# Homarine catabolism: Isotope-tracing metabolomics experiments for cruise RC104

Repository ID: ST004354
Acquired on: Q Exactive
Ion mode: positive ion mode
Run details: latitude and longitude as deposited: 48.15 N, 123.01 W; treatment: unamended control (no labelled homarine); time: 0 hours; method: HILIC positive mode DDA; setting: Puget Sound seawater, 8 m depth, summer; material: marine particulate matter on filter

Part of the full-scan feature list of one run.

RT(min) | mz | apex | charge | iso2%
9.95 | 95.0495 | 2.6e4 | - | -
9.95 | 131.7099 | 2.3e4 | - | -
9.95 | 132.4956 | 2.3e4 | - | -
9.95 | 763.0070 | 1.6e4 | - | -
9.95 | 136.0755 | 1.6e4 | - | -
9.95 | 172.1331 | 1.3e4 | - | -
9.95 | 180.0728 | 1.3e4 | - | -
9.95 | 213.0943 | 9.3e3 | - | -
9.95 | 340.2592 | 8.5e3 | - | -
9.95 | 275.9554 | 7.6e3 | - | -
9.97 | 228.1593 | 1.5e4 | - | -
9.97 | 246.1829 | 1.1e4 | - | -
10.00 | 761.0097 | 2.2e4 | - | -
10.00 | 206.9870 | 1.7e4 | - | -
10.00 | 272.1336 | 1.4e4 | - | -
10.00 | 243.1702 | 1.4e4 | - | -
10.00 | 132.1818 | 8.7e3 | - | -
10.00 | 184.0370 | 8.4e3 | - | -
10.00 | 114.1046 | 7.8e3 | - | -
10.02 | 132.0737 | 1.3e4 | - | -
10.02 | 454.3383 | 1.1e4 | - | -
10.02 | 271.2012 | 9.9e3 | - | -
10.02 | 165.9605 | 9.3e3 | - | -
10.04 | 165.0639 | 2.6e4 | - | -
10.04 | 741.0971 | 1.9e4 | - | -
10.04 | 151.0422 | 1.5e4 | - | -
10.04 | 165.0546 | 1.2e4 | - | -
10.04 | 104.1073 | 9.0e3 | - | -
10.04 | 229.1990 | 8.7e3 | - | -
10.04 | 208.1695 | 8.6e3 | - | -
10.06 | 190.1437 | 4.0e4 | - | -
10.06 | 84.0579 | 2.9e4 | - | -
10.06 | 135.0744 | 2.3e4 | - | -
10.06 | 171.9943 | 1.3e4 | - | -
10.06 | 236.0737 | 1.1e4 | - | -
10.06 | 86.0970 | 1.1e4 | - | -
10.06 | 107.0607 | 1.0e4 | - | -
10.06 | 158.0963 | 7.6e3 | - | -
10.08 | 234.9895 | 1.3e4 | - | -
10.12 | 184.9674 | 1.3e4 | - | -
10.12 | 167.9575 | 1.3e4 | - | -
10.12 | 125.0710 | 1.2e4 | - | -
10.14 | 230.0466 | 2.0e4 | - | -
10.14 | 200.0012 | 1.7e4 | - | -
10.14 | 290.2687 | 1.4e4 | - | -
10.14 | 252.1439 | 1.4e4 | - | -
10.14 | 208.9840 | 1.1e4 | - | -
10.14 | 724.0127 | 9.7e3 | - | -
10.16 | 179.0735 | 4.1e4 | - | -
10.16 | 723.0516 | 4.1e4 | - | -
10.16 | 134.9646 | 2.5e4 | - | -
10.16 | 135.0666 | 2.4e4 | - | -
10.16 | 714.0274 | 2.3e4 | - | -
10.16 | 713.5654 | 2.1e4 | - | -
10.16 | 601.0180 | 1.6e4 | - | -
10.16 | 578.5589 | 1.4e4 | - | -
10.16 | 199.0064 | 1.1e4 | - | -
10.16 | 89.0795 | 1.1e4 | - | -
10.18 | 88.0641 | 4.1e4 | - | -
10.18 | 120.0241 | 3.1e4 | - | -
10.18 | 877.0683 | 3.1e4 | - | -
10.18 | 61.0113 | 2.1e4 | - | -
10.18 | 141.0666 | 1.8e4 | - | -
10.18 | 135.0798 | 1.6e4 | - | -
10.18 | 821.0690 | 1.5e4 | - | -
10.18 | 817.0748 | 1.5e4 | - | -
10.21 | 73.0290 | 2.9e4 | - | -
10.21 | 312.5467 | 2.1e4 | - | -
10.21 | 164.1362 | 2.1e4 | - | -
10.21 | 128.9832 | 1.5e4 | - | -
10.21 | 65.0228 | 9.6e3 | - | -
10.23 | 95.0495 | 3.5e4 | - | -
10.23 | 311.5481 | 2.7e4 | - | -
10.23 | 549.0642 | 2.4e4 | - | -
10.23 | 88.0220 | 2.3e4 | - | -
10.23 | 552.5585 | 2.3e4 | - | -
10.23 | 215.0888 | 2.1e4 | - | -
10.23 | 139.0473 | 2.0e4 | - | -
10.23 | 714.5634 | 1.9e4 | - | -
10.23 | 739.1008 | 1.8e4 | - | -
10.23 | 87.0446 | 1.6e4 | - | -
10.23 | 62.0192 | 1.5e4 | - | -
10.23 | 664.0564 | 1.3e4 | - | -
10.25 | 501.0533 | 4.4e4 | - | -
10.25 | 395.0471 | 4.3e4 | - | -
10.25 | 172.0066 | 3.6e4 | - | -
10.25 | 418.5531 | 3.1e4 | - | -
10.25 | 604.0642 | 2.6e4 | - | -
10.25 | 135.0187 | 2.5e4 | - | -
10.25 | 656.0687 | 2.4e4 | - | -
10.25 | 61.0114 | 2.3e4 | - | -
10.25 | 232.0436 | 2.2e4 | - | -
10.25 | 495.0627 | 2.0e4 | - | -
10.25 | 134.9361 | 1.9e4 | - | -
10.25 | 135.0264 | 1.9e4 | - | -
10.27 | 135.0769 | 4.3e4 | - | -
10.27 | 876.0701 | 4.3e4 | - | -
10.27 | 420.5499 | 3.6e4 | - | -
10.27 | 450.0475 | 3.2e4 | - | -
10.27 | 417.5546 | 2.4e4 | - | -
